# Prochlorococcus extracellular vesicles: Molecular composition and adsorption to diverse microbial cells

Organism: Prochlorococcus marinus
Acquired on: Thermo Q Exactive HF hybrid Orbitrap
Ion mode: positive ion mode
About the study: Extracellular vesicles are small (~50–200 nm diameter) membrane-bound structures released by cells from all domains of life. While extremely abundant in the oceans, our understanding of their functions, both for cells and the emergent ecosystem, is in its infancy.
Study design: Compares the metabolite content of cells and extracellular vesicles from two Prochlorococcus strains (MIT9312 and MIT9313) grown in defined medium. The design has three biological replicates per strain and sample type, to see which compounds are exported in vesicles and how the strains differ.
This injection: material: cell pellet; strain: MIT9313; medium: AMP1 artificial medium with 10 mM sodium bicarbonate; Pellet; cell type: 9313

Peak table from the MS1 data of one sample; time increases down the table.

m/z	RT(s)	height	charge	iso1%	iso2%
94.546	917	1.9e5	-	-	-
142.120	919	7.3e4	-	-	-
82.014	922	4.5e5	-	-	-
209.052	924	1.2e5	-	-	-
280.999	924	6.2e4	-	-	-
140.004	925	1.4e5	-	-	-
125.045	926	1.3e5	-	-	-
181.051	927	9.4e4	-	-	-
183.035	940	6.6e4	-	-	-
101.116	940	5.8e4	-	-	-
359.138	940	5.7e4	-	-	-
144.081	941	5.6e4	-	-	-
350.017	945	1.1e5	-	-	-
308.990	946	6.9e4	-	-	-
126.077	950	6.5e4	-	-	-
410.971	952	9.8e4	-	-	-
582.920	952	6.9e4	-	-	-
94.546	954	1.7e5	-	-	-
165.064	956	2.4e5	-	-	-
185.026	956	7.3e4	-	-	-
142.119	958	6.6e4	-	-	-
94.546	961	1.6e5	-	-	-
101.108	963	7.3e4	-	-	-
321.957	964	6.3e4	-	-	-
365.947	964	7.7e4	-	-	-
86.084	965	6.2e4	-	-	-
197.995	965	5.9e4	-	-	-
239.985	966	3.3e5	-	-	-
352.980	966	1.5e5	-	-	-
183.073	966	1.1e5	-	-	-
456.959	966	1.0e5	-	-	-
128.118	969	2.8e5	-	-	-
87.092	969	2.2e5	-	-	-
153.113	969	7.3e4	-	-	-
240.986	971	9.6e4	-	-	-
538.930	971	5.8e4	-	-	-
131.118	973	1.6e5	-	-	-
366.981	974	5.8e4	-	-	-
411.972	976	5.8e4	-	-	-
106.087	977	1.4e5	-	-	-
428.037	979	1.2e5	-	-	-
115.060	980	5.8e4	-	-	-
189.160	983	3.0e5	-	-	-
295.965	983	6.2e4	-	-	-
126.077	983	5.6e4	-	-	-
240.022	984	5.0e5	-	-	-
226.021	985	2.3e5	-	-	-
222.058	985	1.4e5	-	-	-
396.970	985	1.1e5	-	-	-
224.055	985	6.6e4	-	-	-
126.077	987	5.8e4	-	-	-
238.988	988	2.9e5	-	-	-
491.033	988	1.0e5	-	-	-
537.166	988	6.0e4	-	-	-
142.119	992	6.5e4	-	-	-
279.001	995	1.1e5	-	-	-
439.994	995	1.0e5	-	-	-
94.546	1003	1.6e5	-	-	-
126.077	1004	6.6e4	-	-	-
130.098	1007	2.0e5	-	-	-
116.082	1008	3.2e5	-	-	-
142.119	1010	5.6e4	-	-	-
86.084	1011	6.1e4	-	-	-
82.014	1012	4.4e5	-	-	-
243.016	1012	8.5e4	-	-	-
83.015	1012	7.7e4	-	-	-
126.041	1016	1.1e5	-	-	-
669.864	1017	5.9e4	-	-	-
414.981	1018	7.1e4	-	-	-
525.894	1019	6.1e4	-	-	-
100.087	1020	2.9e5	-	-	-
167.068	1024	4.3e5	-	-	-
394.007	1024	1.6e5	-	-	-
395.008	1024	8.2e4	-	-	-
583.921	1024	6.3e4	-	-	-
412.969	1032	6.2e4	-	-	-
501.914	1036	6.5e4	-	-	-
132.113	1037	9.7e4	-	-	-
480.940	1037	7.5e4	-	-	-
455.961	1039	9.9e4	-	-	-
295.978	1039	8.7e4	-	-	-
165.064	1042	2.3e5	-	-	-
297.057	1045	8.3e4	-	-	-
123.055	1049	2.5e5	-	-	-
496.918	1050	7.3e4	-	-	-
126.078	1054	7.5e4	-	-	-
94.546	1054	1.5e5	-	-	-
501.949	1054	5.7e4	-	-	-
257.933	1055	1.5e5	-	-	-
139.098	1057	2.0e5	-	-	-
671.864	1057	5.9e4	-	-	-
255.097	1060	1.3e5	-	-	-
120.102	1061	1.0e5	-	-	-
208.075	1062	5.9e4	-	-	-
242.020	1063	1.5e5	-	-	-
307.956	1063	6.2e4	-	-	-
556.138	1066	7.2e4	-	-	-
166.071	1069	4.4e5	-	-	-
523.896	1069	9.7e4	-	-	-
542.941	1069	8.7e4	-	-	-
710.879	1069	6.0e4	-	-	-
296.978	1069	5.9e4	-	-	-
498.951	1075	1.7e5	-	-	-
158.015	1077	8.2e4	-	-	-
167.047	1078	1.5e5	-	-	-
94.546	1078	1.5e5	-	-	-
167.062	1078	8.2e4	-	-	-
712.879	1082	7.0e4	-	-	-
87.075	1084	7.2e4	-	-	-
104.082	1085	3.4e5	-	-	-
626.911	1090	9.8e4	-	-	-
353.981	1090	6.3e4	-	-	-
280.002	1091	5.7e4	-	-	-
124.038	1094	1.1e5	-	-	-
147.113	1095	2.6e5	-	-	-
126.078	1096	6.7e4	-	-	-
84.081	1097	6.8e4	-	-	-
454.961	1098	1.7e5	-	-	-
203.036	1098	6.2e4	-	-	-
308.990	1098	5.9e4	-	-	-
543.942	1100	6.0e4	-	-	-
613.159	1101	1.9e5	-	-	-
628.909	1101	8.2e4	-	-	-
584.919	1101	6.4e4	-	-	-
524.897	1101	6.0e4	-	-	-
254.999	1102	6.4e4	-	-	-
627.911	1104	7.0e4	-	-	-
241.019	1105	5.3e5	-	-	-
124.051	1107	8.8e4	-	-	-
113.108	1115	1.8e5	-	-	-
99.092	1115	1.4e5	-	-	-
156.113	1115	5.8e4	-	-	-
87.092	1116	3.0e5	-	-	-
94.547	1117	8.3e4	-	-	-
544.939	1117	7.1e4	-	-	-
669.865	1117	6.4e4	-	-	-
437.997	1118	2.3e5	-	-	-
127.098	1118	2.0e5	-	-	-
153.066	1118	6.0e4	-	-	-
128.093	1119	7.3e4	-	-	-
232.984	1123	1.2e5	-	-	-
438.998	1123	1.1e5	-	-	-
396.004	1124	8.4e4	-	-	-
500.949	1125	1.1e5	-	-	-
152.031	1126	6.2e4	-	-	-
711.880	1126	5.8e4	-	-	-
82.014	1127	4.5e5	-	-	-
165.064	1127	2.7e5	-	-	-
254.966	1127	5.9e4	-	-	-
269.010	1127	4.6e5	1	28	29
499.952	1127	1.1e5	-	-	-
528.354	1127	1.1e5	-	-	-
338.969	1127	5.9e4	-	-	-
470.938	1127	5.7e4	-	-	-
176.122	1127	5.6e4	-	-	-
648.889	1128	5.8e4	-	-	-
94.547	1129	1.3e5	-	-	-
354.978	1130	6.8e4	-	-	-
112.062	1131	7.6e4	-	-	-
144.081	1131	6.0e4	-	-	-
88.076	1132	6.7e5	-	-	-
118.065	1132	3.3e5	1	9	-
231.116	1132	1.8e5	-	-	-
359.139	1132	7.0e4	-	-	-
318.112	1133	1.8e5	-	-	-
273.996	1134	7.4e4	-	-	-
206.077	1135	2.3e5	-	-	-
193.063	1138	2.1e5	-	-	-
152.039	1140	1.0e5	-	-	-
110.009	1140	7.1e4	-	-	-
153.033	1142	3.3e5	-	-	-
194.059	1142	3.0e5	-	-	-
210.072	1142	1.1e5	-	-	-
166.082	1142	5.7e4	-	-	-
128.118	1143	1.7e5	-	-	-
98.080	1143	9.6e4	-	-	-
100.113	1145	6.7e5	-	-	-
155.982	1145	1.3e5	-	-	-
139.087	1146	1.5e5	-	-	-
209.026	1146	8.6e4	-	-	-
126.078	1147	8.2e4	-	-	-
138.027	1151	1.7e5	-	-	-
171.149	1153	3.5e5	-	-	-
150.051	1154	1.5e5	-	-	-
100.025	1154	8.4e4	-	-	-
113.060	1157	5.6e4	-	-	-
145.108	1160	1.0e5	-	-	-
304.175	1160	8.2e4	-	-	-
166.082	1161	7.0e4	-	-	-
152.036	1164	2.7e5	-	-	-
227.018	1168	2.6e5	-	-	-
314.997	1168	2.5e5	1	20	-
233.980	1168	1.3e5	-	-	-
328.978	1168	7.5e4	-	-	-
162.103	1168	5.9e4	-	-	-
87.092	1170	1.9e5	-	-	-
82.014	1171	4.2e5	-	-	-
143.048	1174	4.2e5	-	-	-
202.039	1174	9.8e4	-	-	-
184.075	1176	2.1e5	-	-	-
183.078	1176	1.6e5	-	-	-
111.067	1178	2.8e5	-	-	-
142.054	1178	1.1e5	-	-	-
94.546	1179	1.7e5	-	-	-
112.062	1179	8.1e4	-	-	-
216.085	1179	7.9e4	-	-	-
255.962	1180	6.8e4	-	-	-
128.118	1188	1.7e5	-	-	-
172.083	1188	1.3e5	-	-	-
128.093	1188	7.0e4	-	-	-
123.067	1189	4.0e5	-	-	-
189.062	1189	1.2e5	-	-	-
94.547	1190	1.0e5	-	-	-
165.064	1192	2.1e5	-	-	-
189.113	1192	5.9e4	-	-	-
240.998	1193	1.2e5	-	-	-
172.072	1195	5.7e4	-	-	-
243.207	1196	4.4e5	-	-	-
276.196	1196	2.7e5	-	-	-
226.180	1196	2.7e5	-	-	-
244.191	1196	1.6e5	-	-	-
266.223	1196	1.6e5	-	-	-
229.191	1196	1.6e5	-	-	-
228.196	1196	1.2e5	-	-	-
244.263	1196	1.1e5	-	-	-
212.164	1196	1.0e5	-	-	-
198.185	1196	8.6e4	-	-	-
225.196	1196	8.5e4	-	-	-
400.244	1196	6.2e4	-	-	-
157.170	1196	6.0e4	-	-	-
163.076	1196	5.6e4	-	-	-
196.017	1197	8.1e4	-	-	-
102.075	1197	6.7e4	-	-	-
180.113	1197	5.6e4	-	-	-
191.104	1199	9.1e4	-	-	-
154.990	1200	1.3e5	-	-	-
168.062	1200	6.9e4	-	-	-
177.096	1203	5.7e4	-	-	-
199.006	1203	2.2e5	-	-	-
193.057	1204	1.8e5	-	-	-
193.065	1204	7.9e4	-	-	-
348.977	1205	7.4e4	-	-	-
205.004	1214	5.8e4	-	-	-
253.965	1215	2.1e5	-	-	-
584.919	1217	5.6e4	-	-	-
126.103	1218	3.5e5	-	-	-
130.098	1218	2.8e5	-	-	-
115.087	1218	2.6e5	-	-	-
131.082	1218	1.9e5	-	-	-
146.092	1218	1.4e5	-	-	-
156.113	1218	1.3e5	-	-	-
184.108	1218	1.1e5	-	-	-
128.071	1218	9.4e4	-	-	-
101.108	1218	8.6e4	-	-	-
117.103	1218	7.7e4	-	-	-
159.113	1218	6.6e4	-	-	-
140.067	1219	1.4e5	-	-	-
150.077	1219	7.5e4	-	-	-
114.103	1220	5.5e5	-	-	-
145.097	1220	5.2e5	-	-	-
127.087	1220	3.9e5	-	-	-
154.097	1220	3.6e5	-	-	-
141.066	1220	2.7e5	-	-	-
143.082	1220	2.6e5	-	-	-
129.102	1220	2.4e5	-	-	-
179.093	1220	1.9e5	-	-	-
127.050	1220	1.8e5	-	-	-
167.093	1220	1.7e5	-	-	-
153.113	1220	1.4e5	-	-	-
181.108	1220	1.2e5	-	-	-
169.108	1220	1.1e5	-	-	-
193.109	1220	1.1e5	-	-	-
157.108	1220	8.1e4	-	-	-
239.149	1220	6.7e4	-	-	-
138.055	1220	6.7e4	-	-	-
169.072	1220	6.2e4	-	-	-
197.103	1220	5.9e4	-	-	-
140.021	1223	1.9e5	-	-	-
284.988	1225	9.6e4	-	-	-
84.012	1225	8.0e4	-	-	-
180.061	1226	1.5e5	-	-	-
259.963	1226	6.7e4	-	-	-
114.103	1227	3.8e5	-	-	-
260.997	1227	1.4e5	1	27	33
212.986	1227	8.6e4	-	-	-
231.983	1228	4.5e5	-	-	-
203.007	1228	3.3e5	1	15	-
100.040	1229	8.4e4	-	-	-
195.032	1229	7.5e4	-	-	-
244.264	1230	2.3e5	-	-	-
391.285	1230	2.0e5	-	-	-
149.023	1230	1.3e5	-	-	-
394.353	1230	1.3e5	-	-	-
190.050	1230	6.4e4	-	-	-
163.076	1230	5.7e4	-	-	-
117.070	1230	5.5e4	-	-	-
166.082	1230	5.5e4	-	-	-
86.072	1232	4.2e5	-	-	-
164.034	1232	5.6e4	-	-	-
142.061	1233	4.9e5	-	-	-
128.118	1233	2.6e5	-	-	-
194.085	1233	5.5e4	-	-	-
134.071	1234	1.9e5	-	-	-
167.013	1235	3.0e5	-	-	-
169.046	1235	1.8e5	-	-	-
87.067	1235	6.1e4	-	-	-
97.992	1236	4.2e5	-	-	-
142.052	1236	3.5e5	1	9	-
88.051	1237	2.2e5	-	-	-
195.088	1237	7.6e4	-	-	-
165.051	1238	4.5e5	-	-	-
123.075	1238	1.2e5	-	-	-
198.009	1239	1.7e5	-	-	-
111.079	1240	6.1e4	-	-	-
143.011	1242	1.0e5	-	-	-
130.061	1244	1.5e5	-	-	-
94.546	1244	1.4e5	-	-	-
165.064	1248	2.1e5	-	-	-
244.033	1250	1.5e5	-	-	-
291.023	1250	9.1e4	-	-	-
94.546	1251	1.5e5	-	-	-
184.037	1253	7.8e4	-	-	-
208.039	1254	2.2e5	-	-	-
181.048	1254	1.8e5	-	-	-
154.061	1254	7.4e4	-	-	-
85.051	1255	7.7e4	-	-	-
242.999	1262	6.7e4	-	-	-
157.028	1262	1.3e5	-	-	-
86.084	1262	8.3e4	-	-	-
252.927	1263	7.7e4	-	-	-
255.962	1264	5.6e4	-	-	-
179.997	1268	8.2e4	-	-	-
237.954	1271	1.2e5	-	-	-
137.980	1271	9.8e4	-	-	-
221.023	1272	6.7e5	1	25	-
236.953	1272	2.9e5	-	-	-
223.987	1272	1.9e5	-	-	-
303.959	1272	1.2e5	-	-	-
319.937	1272	7.7e4	-	-	-
238.951	1273	1.3e5	-	-	-
267.976	1273	1.2e5	1	31	34
235.963	1273	6.7e4	-	-	-
260.909	1273	6.0e4	-	-	-
305.957	1273	5.9e4	-	-	-
225.984	1273	5.8e4	-	-	-
168.077	1274	1.2e5	-	-	-
223.954	1274	6.4e4	-	-	-
202.917	1277	1.7e5	-	-	-
142.098	1279	2.4e5	-	-	-
128.118	1279	2.1e5	-	-	-
105.066	1279	1.4e5	-	-	-
120.085	1279	8.7e4	-	-	-
87.092	1280	2.6e5	-	-	-
112.062	1280	9.1e4	-	-	-
136.946	1280	6.9e4	-	-	-
300.902	1281	1.1e5	1	25	-
137.082	1282	5.5e5	-	-	-
100.076	1282	2.3e5	-	-	-
102.092	1283	7.8e4	-	-	-
96.056	1284	2.3e5	-	-	-
111.056	1286	5.1e5	-	-	-
170.092	1287	1.4e5	-	-	-
384.872	1287	8.2e4	-	-	-
450.845	1287	6.1e4	-	-	-
97.040	1288	1.5e5	-	-	-
120.056	1288	9.2e4	-	-	-
165.077	1288	7.6e4	-	-	-
180.159	1288	7.0e4	-	-	-
169.097	1290	6.0e4	-	-	-
242.910	1291	1.2e5	-	-	-
244.264	1291	9.3e4	-	-	-
366.874	1292	8.5e4	-	-	-
99.075	1293	2.2e5	-	-	-
113.091	1293	1.0e5	-	-	-
84.056	1293	2.4e5	-	-	-
374.855	1295	6.9e4	-	-	-
142.948	1295	5.5e4	-	-	-
285.928	1298	1.5e5	-	-	-
464.844	1299	7.0e4	-	-	-
296.918	1301	5.7e4	-	-	-
128.118	1302	2.2e5	-	-	-
632.783	1302	6.2e4	-	-	-
219.956	1303	1.0e5	-	-	-
208.939	1303	5.6e4	-	-	-
244.935	1308	2.4e5	1	26	-
370.894	1308	9.9e4	-	-	-
222.920	1311	5.7e4	-	-	-
392.854	1311	5.7e4	-	-	-
220.953	1312	1.1e5	-	-	-
87.092	1313	3.5e5	-	-	-
128.118	1313	2.6e5	-	-	-
141.077	1314	1.2e5	-	-	-
237.001	1314	1.8e5	-	-	-
260.912	1314	1.3e5	-	-	-
369.898	1314	1.0e5	-	-	-
239.964	1314	7.6e4	-	-	-
246.932	1314	7.4e4	-	-	-
289.958	1315	1.0e5	-	-	-
112.076	1315	8.7e4	-	-	-
165.077	1315	8.2e4	-	-	-
